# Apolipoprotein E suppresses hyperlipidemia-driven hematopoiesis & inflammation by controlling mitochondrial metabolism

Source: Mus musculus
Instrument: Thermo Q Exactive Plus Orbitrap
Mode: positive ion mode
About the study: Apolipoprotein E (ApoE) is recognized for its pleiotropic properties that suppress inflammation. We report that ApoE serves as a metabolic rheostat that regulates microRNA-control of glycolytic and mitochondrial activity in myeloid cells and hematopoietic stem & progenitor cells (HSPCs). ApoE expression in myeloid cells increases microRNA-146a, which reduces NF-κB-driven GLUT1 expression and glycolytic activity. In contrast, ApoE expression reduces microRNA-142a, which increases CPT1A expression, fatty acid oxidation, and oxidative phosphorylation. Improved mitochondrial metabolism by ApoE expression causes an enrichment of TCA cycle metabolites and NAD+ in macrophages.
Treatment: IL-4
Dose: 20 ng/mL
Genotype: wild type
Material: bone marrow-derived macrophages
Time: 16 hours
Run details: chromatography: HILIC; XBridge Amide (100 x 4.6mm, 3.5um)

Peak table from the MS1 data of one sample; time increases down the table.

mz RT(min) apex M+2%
357.300 3.18 7.5e5 -
614.483 3.18 6.9e5 -
287.162 3.18 6.4e5 -
440.358 3.18 6.4e5 -
590.426 3.18 6.1e5 -
396.332 3.18 6.0e5 -
635.412 3.18 5.9e5 -
230.175 3.18 5.7e5 -
308.207 3.18 5.2e5 -
611.354 3.18 5.1e5 -
338.254 3.18 4.9e5 -
395.256 3.18 4.8e5 -
634.452 3.18 4.8e5 -
655.381 3.18 4.7e5 -
171.138 3.18 4.5e5 -
461.288 3.18 4.4e5 -
384.237 3.18 3.9e5 -
294.264 3.18 3.8e5 -
257.211 3.18 3.7e5 -
417.261 3.18 3.7e5 -
405.167 3.18 3.6e5 -
517.371 3.18 3.6e5 -
183.174 3.18 3.0e5 -
401.287 3.18 2.8e5 -
135.117 3.18 2.7e5 -
283.263 3.18 2.4e5 -
498.400 3.18 2.3e5 -
281.211 3.18 2.3e5 -
302.196 3.18 2.1e5 -
359.183 3.18 2.1e5 -
274.238 3.18 2.1e5 -
364.269 3.18 1.4e5 -
283.167 3.21 1.3e6 -
811.307 3.21 1.3e6 -
292.248 3.21 1.2e6 -
315.157 3.21 1.1e6 -
271.190 3.21 1.1e6 -
368.264 3.21 1.1e6 -
600.468 3.21 9.4e5 -
343.224 3.21 9.2e5 -
621.396 3.21 8.2e5 -
665.423 3.21 7.5e5 -
299.183 3.21 7.2e5 -
241.143 3.21 7.1e5 -
213.148 3.21 7.0e5 -
323.162 3.21 6.7e5 -
367.211 3.21 6.6e5 -
644.493 3.21 6.6e5 -
280.248 3.21 6.1e5 -
277.201 3.21 6.1e5 -
261.110 3.21 5.8e5 -
384.772 3.21 5.6e5 -
658.509 3.21 5.5e5 -
279.100 3.21 5.4e5 -
405.221 3.21 5.3e5 -
373.220 3.21 5.1e5 -
679.437 3.21 5.0e5 -
484.384 3.21 4.8e5 -
528.410 3.21 4.7e5 -
272.186 3.21 4.5e5 -
313.177 3.21 4.4e5 -
505.314 3.21 4.3e5 -
350.290 3.21 4.3e5 -
348.274 3.21 3.9e5 -
307.188 3.21 3.7e5 -
284.149 3.21 3.7e5 -
702.534 3.21 3.4e5 -
318.264 3.21 3.0e5 -
216.159 3.21 2.9e5 -
195.138 3.21 2.8e5 -
301.274 3.21 2.8e5 -
243.196 3.21 2.7e5 -
344.243 3.21 2.7e5 -
371.219 3.21 2.5e5 -
304.212 3.21 2.4e5 -
255.159 3.21 2.2e5 -
337.142 3.21 2.1e5 -
239.128 3.21 2.0e5 -
256.191 3.21 2.0e5 -
418.222 3.21 1.9e5 -
313.199 3.21 1.6e5 -
303.217 3.21 1.5e5 -
324.202 3.24 1.4e6 -
327.251 3.24 1.0e6 -
267.123 3.24 8.4e5 -
287.258 3.24 7.8e5 -
309.146 3.24 7.2e5 -
345.131 3.24 7.1e5 -
244.154 3.24 6.4e5 -
275.222 3.24 5.8e5 -
688.519 3.24 5.3e5 -
286.201 3.24 5.2e5 -
709.448 3.24 4.8e5 -
267.195 3.24 4.8e5 -
280.212 3.24 4.6e5 -
304.248 3.24 4.0e5 -
225.185 3.24 4.0e5 -
549.340 3.24 3.9e5 -
732.546 3.24 3.8e5 -
343.188 3.24 3.8e5 -
